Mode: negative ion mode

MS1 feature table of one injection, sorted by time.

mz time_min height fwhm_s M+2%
208.831 10.68 6.1e0 7 -
162.986 10.69 1.7e1 8 -
159.871 10.69 1.5e1 3 -
206.982 10.69 1.5e1 3 -
155.867 10.69 7.1e0 7 -
117.927 10.70 3.0e1 5 -
160.849 10.70 2.8e1 4 -
161.869 10.70 1.0e1 6 -
129.870 10.70 6.7e0 3 -
137.014 10.71 2.9e1 3 -
114.943 10.71 1.1e1 4 -
136.889 10.71 9.4e0 4 -
169.896 10.71 3.0e0 7 -
241.792 10.71 2.3e0 3 -
144.926 10.72 1.7e1 2 -
168.842 10.72 1.5e1 4 -
162.843 10.73 3.2e1 12 -
102.952 10.75 2.2e1 6 -
125.930 10.76 1.4e1 5 -
206.979 10.76 1.2e1 3 -
174.885 10.76 1.1e1 3 -
288.784 10.76 3.0e0 4 -
337.225 10.76 5.2e0 5 -
197.812 10.78 3.3e1 28 -
117.930 10.78 2.8e1 50 -
112.985 10.79 8.1e0 4 -
143.863 10.79 6.7e0 3 -
127.875 10.80 2.5e1 5 -
405.261 10.81 1.3e1 3 -
146.939 10.81 1.3e1 2 -
176.832 10.82 3.0e0 4 -
199.809 10.82 2.2e1 10 -
153.875 10.82 9.1e0 6 -
176.842 10.82 9.1e0 4 -
134.897 10.83 2.4e1 13 -
205.849 10.83 9.6e0 5 -
125.926 10.84 1.4e1 3 -
102.952 10.85 2.0e1 6 -
162.990 10.85 8.1e0 3 -
216.866 10.87 7.1e0 5 -
178.979 10.87 1.1e1 5 -
216.857 10.87 7.1e0 5 -
161.860 10.88 1.6e1 4 -
160.841 10.89 3.3e1 3 -
114.936 10.89 1.7e1 15 -
173.870 10.89 1.0e1 4 -
101.930 10.89 9.5e0 7 -
215.874 10.89 6.1e0 5 -
113.927 10.90 4.1e0 8 -
172.835 10.91 1.9e1 12 -
135.901 10.91 5.1e0 2 -
183.014 10.92 1.5e1 7 -
159.874 10.92 1.2e1 7 -
207.842 10.92 1.1e1 7 -
136.887 10.92 9.2e0 12 -
125.878 10.93 4.2e1 5 -
137.011 10.93 3.5e1 26 -
265.152 10.93 2.0e1 10 -
418.983 10.93 1.6e1 3 -
197.815 10.93 2.6e1 5 -
144.919 10.93 1.2e1 4 -
485.290 10.93 1.0e1 6 -
102.951 10.94 2.2e1 9 -
134.990 10.95 1.6e1 7 -
159.866 10.95 1.2e1 3 -
143.864 10.95 1.0e1 4 -
172.872 10.95 7.1e0 3 -
160.846 10.96 2.7e1 6 -
135.895 10.96 7.1e0 8 -
157.869 10.96 5.1e0 4 -
272.792 10.96 5.1e0 4 -
199.856 10.97 1.5e1 4 -
178.978 10.97 1.0e1 3 -
195.859 10.97 7.1e0 6 -
297.153 10.97 6.6e0 7 -
134.892 10.98 2.2e1 6 -
168.847 10.98 1.3e1 7 -
164.841 10.98 1.0e1 7 -
206.980 10.99 1.7e1 5 -
162.988 10.99 9.1e0 6 -
135.907 10.99 5.1e0 4 -
339.200 11.00 1.0e1 4 -
137.900 11.00 6.8e0 4 -
203.852 11.00 3.0e0 4 -
146.938 11.01 9.1e0 4 -
118.995 11.01 6.2e0 4 -
129.867 11.01 5.1e0 6 -
190.917 11.01 5.1e0 4 -
141.871 11.02 1.6e1 12 -
174.881 11.02 1.3e1 6 -
200.860 11.02 6.1e0 5 -
125.875 11.03 2.7e1 8 -
161.869 11.04 1.4e1 4 -
168.839 11.04 1.3e1 5 -
206.826 11.04 5.8e0 6 -
199.808 11.05 1.3e1 4 -
207.839 11.06 8.8e0 5 -
127.871 11.07 2.4e1 12 -
173.872 11.07 1.0e1 6 -
379.223 11.07 8.1e0 4 -
297.159 11.08 1.2e1 7 -
125.934 11.09 1.7e1 5 -
144.919 11.09 7.5e0 3 -
112.987 11.10 1.0e1 5 -
113.921 11.10 4.1e0 4 -
195.814 11.11 2.7e1 31 -
172.832 11.11 1.5e1 5 -
216.861 11.11 1.0e1 4 -
122.901 11.11 7.1e0 4 -
162.847 11.12 2.5e1 5 -
102.954 11.12 1.8e1 6 -
170.838 11.14 2.2e1 13 -
174.871 11.14 9.5e0 3 -
405.273 11.15 1.8e1 4 -
162.983 11.15 1.3e1 8 -
136.894 11.15 1.5e1 4 -
114.932 11.15 1.2e1 5 -
143.867 11.15 9.8e0 4 -
151.886 11.15 6.8e0 5 -
102.951 11.17 2.0e1 6 -
339.204 11.17 1.2e1 5 -
218.868 11.17 7.1e0 4 -
143.879 11.17 4.1e0 6 -
160.846 11.18 3.2e1 7 -
162.987 11.18 1.2e1 10 -
127.872 11.19 3.0e1 4 -
117.930 11.19 2.6e1 20 -
162.842 11.19 2.6e1 10 -
197.812 11.20 3.2e1 13 -
159.872 11.20 2.0e1 3 -
168.839 11.20 1.6e1 5 -
214.855 11.20 5.1e0 4 -
183.015 11.20 1.0e1 8 -
103.924 11.21 1.0e1 6 -
297.157 11.22 2.4e1 8 -
173.871 11.22 1.1e1 5 -
159.863 11.22 8.1e0 4 -
405.274 11.23 1.6e1 8 -
153.870 11.23 1.0e1 4 -
144.918 11.23 8.1e0 7 -
125.927 11.24 1.8e1 9 -
127.876 11.24 1.6e1 9 -
207.832 11.24 9.1e0 4 -
170.834 11.25 2.5e1 6 -
368.979 11.26 5.1e0 5 -
146.936 11.26 8.1e0 3 -
187.976 11.26 4.1e0 4 -
100.935 11.27 2.9e1 13 -
207.841 11.27 1.3e1 8 -
122.902 11.27 4.3e0 5 -
172.872 11.27 3.7e0 3 -
197.813 11.28 3.1e1 3 -
101.933 11.28 5.1e0 3 -
118.017 11.29 4.1e0 4 -
125.877 11.30 3.3e1 17 -
102.952 11.30 2.0e1 9 -
188.852 11.31 9.9e0 6 -
143.871 11.31 8.1e0 4 -
205.854 11.31 7.1e0 5 -
406.267 11.31 6.1e0 4 -
178.982 11.32 1.0e1 10 -
164.841 11.32 9.9e0 4 -
151.880 11.32 7.3e0 3 -
118.932 11.32 7.1e0 4 -
143.990 11.32 5.9e0 6 -
168.841 11.33 1.6e1 8 -
206.826 11.33 6.1e0 7 -
153.874 11.34 1.4e1 4 -
155.880 11.35 9.1e0 4 -
137.010 11.37 3.4e1 19 -
170.833 11.37 2.1e1 7 -
172.834 11.37 2.0e1 6 -
125.929 11.38 2.0e1 16 -
405.268 11.38 1.6e1 4 -
207.838 11.40 1.3e1 11 -
118.996 11.40 5.1e0 3 -
134.896 11.41 2.5e1 9 -
102.950 11.42 2.9e1 2 -
297.155 11.42 2.6e1 10 -
199.809 11.42 1.8e1 4 -
134.989 11.42 1.3e1 4 -
277.147 11.42 7.0e0 5 -
165.844 11.43 4.9e0 4 -
160.843 11.44 2.5e1 13 -
161.865 11.44 1.6e1 4 -
163.876 11.44 6.8e0 4 -
170.837 11.45 2.2e1 7 -
125.877 11.46 3.6e1 8 -
159.870 11.46 7.1e0 4 -
337.190 11.46 3.0e0 5 -
112.984 11.47 7.1e0 5 -
129.870 11.47 6.1e0 4 -
197.812 11.48 3.1e1 14 -
136.893 11.48 9.1e0 6 -
145.929 11.48 6.8e0 6 -
457.797 11.48 5.1e0 4 -
128.933 11.48 6.1e0 5 -
143.988 11.49 4.9e0 6 -
141.868 11.50 1.4e1 5 -
134.990 11.50 9.3e0 8 -
